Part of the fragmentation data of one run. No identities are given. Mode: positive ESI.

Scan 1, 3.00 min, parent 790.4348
383.2268 999
229.1539 672
286.1754 286
261.1258 267
233.1288 247
230.1589 163
530.2997 115
155.0835 108
262.1234 102
287.1849 93

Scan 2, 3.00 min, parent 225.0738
179.0607 999
207.0566 399
180.0620 256
208.0480 53
197.0711 51
152.0463 48
170.0621 31

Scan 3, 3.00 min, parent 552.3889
229.1546 999
211.1412 806
183.1471 374
212.1414 170
244.1247 100
391.6546 88
230.1511 86
227.0746 82
167.1488 79
292.1732 79

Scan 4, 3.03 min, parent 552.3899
229.1565 999
211.1445 466
183.1492 322
230.1563 181
439.2895 114
324.2312 104
212.1523 83
306.2104 70
342.2250 58
126.0551 55

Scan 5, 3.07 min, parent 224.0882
179.0609 999
207.0575 398
181.0750 166
180.0626 161
152.0492 90
197.0727 64
208.0605 64
171.0546 55
153.0434 45

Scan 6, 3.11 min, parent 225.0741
179.0606 999
207.0551 233
197.0730 148
152.0457 118
180.0612 96
153.0457 88
208.0561 83
181.0842 57
178.0364 50
171.0588 44

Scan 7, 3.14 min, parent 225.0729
179.0606 999
207.0556 224
208.0604 154
180.0596 137
150.0362 92
178.0357 84
120.0388 82
159.0665 78
225.0690 76
152.0546 67

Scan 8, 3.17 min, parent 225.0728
179.0596 999
207.0579 388
152.0468 215
180.0597 140
225.0710 120
171.0594 99
197.0748 54
170.0572 44
178.0282 44
208.0509 43

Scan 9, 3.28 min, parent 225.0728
179.0615 999
207.0567 504
180.0620 144
208.0585 138
171.0594 85
181.0707 66
152.0471 56
197.0721 53
130.0409 52
128.0506 37

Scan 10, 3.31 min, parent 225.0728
179.0610 999
207.0563 491
180.0658 237
225.0688 165
208.0609 123
197.0719 98
153.0501 68
152.0471 61
154.0423 46
130.0689 38

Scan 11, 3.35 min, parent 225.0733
179.0608 999
207.0565 370
180.0626 209
152.0522 105
197.0721 94
153.0480 80
208.0588 78
170.0611 43
171.0591 38

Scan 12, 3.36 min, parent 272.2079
159.0676 999
270.1855 397
172.0781 295
168.0815 218
179.0640 124
184.0703 124
212.1245 124
186.0600 115
198.0689 111
185.0796 107

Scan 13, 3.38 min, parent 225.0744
179.0615 999
207.0558 285
180.0626 126
152.0499 75
170.0603 53
208.0598 52
197.0699 45
153.0474 45

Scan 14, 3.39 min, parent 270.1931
159.0667 999
184.0769 824
172.0771 553
173.0758 378
143.0893 359
130.0649 320
229.2117 320
188.0703 310
201.9990 301
212.0963 291

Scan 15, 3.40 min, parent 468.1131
247.0493 999
253.0483 249
207.0564 211
248.0541 116
219.0246 108
263.0515 108
226.0669 103
179.0551 75
262.0574 70
297.0854 70

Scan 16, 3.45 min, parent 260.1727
175.0629 999
159.0686 520
172.0766 291
188.0648 275
186.0906 269
162.0537 254
146.0597 132
147.0649 128
173.0778 120
189.0773 86

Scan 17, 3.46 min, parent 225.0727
179.0600 999
207.0511 350
198.0780 165
180.0652 162
153.0420 83
187.0581 83
125.0337 79
197.0835 72
208.0644 72
77.0424 62

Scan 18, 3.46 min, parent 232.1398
175.0636 999
146.0620 662
188.0707 267
147.0768 150
173.1043 121
92.0661 117
176.0672 112
200.1105 79

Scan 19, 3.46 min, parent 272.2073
270.1813 999
159.0664 710
172.0745 647
185.0814 444
184.0759 416
186.0910 294
160.0744 196
146.0709 179
155.0801 173
187.1017 156

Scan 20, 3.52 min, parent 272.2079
159.0708 999
184.0751 542
172.0777 508
270.1861 500
175.0612 368
168.0794 365
173.0795 288
185.0819 260
186.0921 214
115.0362 126

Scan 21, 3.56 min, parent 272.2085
159.0676 999
184.0784 656
270.1854 639
172.0715 330
185.0835 237
186.0881 225
173.0839 170
145.0606 118
146.0669 116
198.0897 109

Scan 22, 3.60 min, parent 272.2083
159.0677 999
270.1906 638
172.0764 559
184.0753 550
185.0810 361
198.0951 139
160.0688 129
187.0931 95
173.0806 93
144.0673 83

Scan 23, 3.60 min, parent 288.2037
286.1807 999
270.1868 420
159.0686 399
188.0639 356
174.0589 321
175.0631 321
184.0715 293
172.0779 279
198.0929 240
185.0757 198

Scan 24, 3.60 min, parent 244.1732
159.0692 999
160.0670 269
173.0825 258
148.0652 177
146.0606 170
242.1513 148
172.0764 144
186.0606 133
174.0620 125
162.0546 122

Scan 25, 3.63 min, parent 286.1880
159.0667 999
270.1868 557
188.0726 404
198.0889 377
158.0572 296
163.0625 258
172.0756 245
186.0547 245
175.0621 224
183.0672 214

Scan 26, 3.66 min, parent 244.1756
159.0694 999
173.0767 185
242.1542 182
175.0613 153
172.0767 151
185.0848 138
130.0655 102
160.0774 93
176.0663 78
184.0793 76

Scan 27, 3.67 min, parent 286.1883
159.0679 999
175.0630 872
198.0891 593
184.0779 504
270.1854 411
172.0794 396
226.1351 338
188.0742 259
158.0626 230
186.0689 225

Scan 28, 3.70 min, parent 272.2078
159.0687 999
270.1821 845
184.0751 787
172.0734 521
173.0845 273
185.0833 231
198.0923 204
168.0791 170
175.0599 168
160.0750 159

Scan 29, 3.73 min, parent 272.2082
270.1866 999
159.0679 768
184.0768 583
172.0748 431
185.0832 359
186.0926 206
160.0726 167
175.0618 144
199.1155 72
168.0822 69

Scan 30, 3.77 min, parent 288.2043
270.1868 999
159.0687 857
198.0941 382
286.1818 370
184.0789 301
186.0852 274
172.0765 244
271.1864 229
147.0669 178
160.0749 176

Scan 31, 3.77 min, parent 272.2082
270.1879 999
159.0686 733
184.0771 666
172.0767 478
185.0833 293
175.0625 182
160.0717 162
186.0892 149
168.0828 146
173.0825 130

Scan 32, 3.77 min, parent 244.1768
159.0686 999
172.0757 231
175.0646 186
173.0756 161
242.1527 144
160.0756 140
214.0887 119
158.0635 112
186.0955 109
185.0764 107

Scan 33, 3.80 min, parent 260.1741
159.0689 999
175.0632 944
186.0909 426
162.0560 303
172.0750 254
188.0725 203
147.0690 152
176.0680 138
146.0611 111
158.0593 97

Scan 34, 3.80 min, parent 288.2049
270.1871 999
159.0679 750
286.1805 524
172.0747 417
184.0762 328
198.0887 264
160.0735 231
226.1269 178
271.1924 171
175.0655 161

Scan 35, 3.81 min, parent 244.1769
159.0677 999
172.0755 389
175.0673 200
160.0703 196
242.1602 167
168.0802 134
184.0772 134
147.0637 124
188.0710 119
146.0596 115

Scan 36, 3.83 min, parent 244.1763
159.0699 999
172.0787 236
175.0620 123
173.0797 113
184.0755 108
130.0667 93
147.0709 84
162.0576 81
168.0832 81
185.0875 77

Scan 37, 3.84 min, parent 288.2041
286.1806 999
159.0670 703
198.0903 606
175.0658 476
270.1890 374
184.0751 334
186.0648 237
160.0746 209
202.0904 172
146.0561 167

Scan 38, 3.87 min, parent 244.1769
159.0690 999
184.0765 333
172.0767 257
242.1562 217
160.0748 206
185.0826 206
186.0825 127
173.0817 112
146.0618 109
168.0845 60

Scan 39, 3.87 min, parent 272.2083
159.0673 999
270.1872 645
184.0774 490
172.0768 451
185.0813 351
186.0869 229
160.0743 217
199.0935 121
175.0626 86
173.0807 66

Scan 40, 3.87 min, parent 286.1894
159.0674 999
198.0930 817
175.0621 712
172.0758 610
184.0729 537
240.1379 389
162.0545 341
183.0721 327
199.0898 229
146.0617 225

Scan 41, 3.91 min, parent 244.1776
159.0681 999
172.0756 269
160.0723 150
186.0532 100
158.0610 95
173.0851 61
130.0698 43

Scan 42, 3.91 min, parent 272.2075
270.1852 999
159.0687 703
184.0747 584
185.0803 376
172.0763 254
173.0789 232
168.0841 111
160.0717 106
198.0960 86
199.0971 80

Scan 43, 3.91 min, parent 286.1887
159.0654 999
184.0744 801
175.0631 581
188.0698 472
186.0786 303
198.0914 300
176.0718 262
162.0545 217
183.0695 204
172.0805 179

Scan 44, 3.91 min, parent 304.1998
286.1803 999
287.1885 379
159.0686 210
175.0625 207
201.0766 204
304.1958 156
160.0728 140
198.0851 132
176.0721 126
212.1062 110

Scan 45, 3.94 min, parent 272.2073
159.0683 999
270.1870 794
184.0759 775
185.0849 387
172.0779 384
186.0882 227
160.0755 99
173.0822 84
162.0631 64
188.0760 51

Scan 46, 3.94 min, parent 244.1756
186.0565 999
159.0682 927
172.0800 466
199.0666 171
146.0559 157
188.0713 152
111.0450 143
187.0644 143
202.0816 128
120.0460 109

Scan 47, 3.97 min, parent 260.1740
159.0688 999
175.0634 782
186.0921 416
162.0560 262
172.0758 231
158.0608 155
188.0712 152
147.0685 136
176.0678 122
146.0609 89

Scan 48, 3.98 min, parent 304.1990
286.1798 999
175.0615 209
287.1844 209
216.1074 143
174.0510 131
176.0697 121
198.0933 92
159.0693 88
202.0724 78
184.0619 76

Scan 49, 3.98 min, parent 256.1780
159.0683 999
175.0650 799
186.0595 585
172.0822 500
146.0598 303
174.0505 274
184.0758 192
185.0818 164
192.0741 164
242.1574 164

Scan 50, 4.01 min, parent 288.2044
286.1841 999
175.0622 694
159.0674 533
198.0912 352
188.0717 308
186.0855 273
172.0758 258
176.0689 257
183.0656 183
184.0743 159

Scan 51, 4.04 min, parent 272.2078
270.1859 999
159.0689 971
184.0742 611
172.0762 372
185.0810 245
186.0866 140
160.0747 129
198.0918 84
173.0822 80
168.0846 76

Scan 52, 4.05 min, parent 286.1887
175.0607 999
186.0602 871
198.0919 772
172.0751 606
162.0528 567
184.0758 529
159.0706 483
284.1998 273
183.0698 261
270.1819 256

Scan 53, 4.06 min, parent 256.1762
186.0568 999
175.0624 752
146.0575 455
172.0756 341
188.0687 267
184.0715 194
200.0737 194
159.0665 182
176.0691 165
202.0814 150

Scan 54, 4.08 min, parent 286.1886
159.0699 999
198.0916 923
184.0758 762
162.0567 693
175.0631 640
188.0751 540
172.0763 396
186.0604 322
174.0609 244
146.0587 237

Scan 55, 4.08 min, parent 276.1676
175.0619 999
274.1800 791
159.0706 231
273.2070 214
188.0746 152
176.0686 130
146.0602 108
202.0873 104
147.0665 102
160.0711 101

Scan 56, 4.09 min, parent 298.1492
172.0782 999
159.0668 806
158.0448 324
121.0675 307
173.0799 280
145.0560 263
186.1006 263
296.1854 263
146.0634 237
212.1064 210

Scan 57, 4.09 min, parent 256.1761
186.0546 999
175.0625 617
188.0717 343
147.0665 240
174.0553 203
159.0637 140
198.0872 128
185.0815 109
184.0721 104
146.0634 97

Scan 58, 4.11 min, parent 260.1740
175.0639 999
188.0719 246
147.0683 221
176.0680 136
146.0604 128
189.0770 51
186.0558 40

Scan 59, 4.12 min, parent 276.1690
274.1798 999
175.0642 713
188.0723 141
159.0682 118
273.2049 102
202.0860 69
146.0609 49
160.0727 48
186.0854 43
172.0859 42

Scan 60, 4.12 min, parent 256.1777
186.0544 999
175.0642 873
188.0760 281
159.0676 270
147.0642 211
146.0578 203
185.0835 173
174.0504 134
198.0829 124
184.0719 111

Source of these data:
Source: Pseudomonas aeruginosa
MS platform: microTOF LC
Study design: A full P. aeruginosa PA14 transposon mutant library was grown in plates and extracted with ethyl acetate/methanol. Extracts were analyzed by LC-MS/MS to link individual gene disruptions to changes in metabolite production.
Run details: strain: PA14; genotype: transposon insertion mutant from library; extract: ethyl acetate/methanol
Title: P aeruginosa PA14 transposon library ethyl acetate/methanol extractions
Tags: proteomics
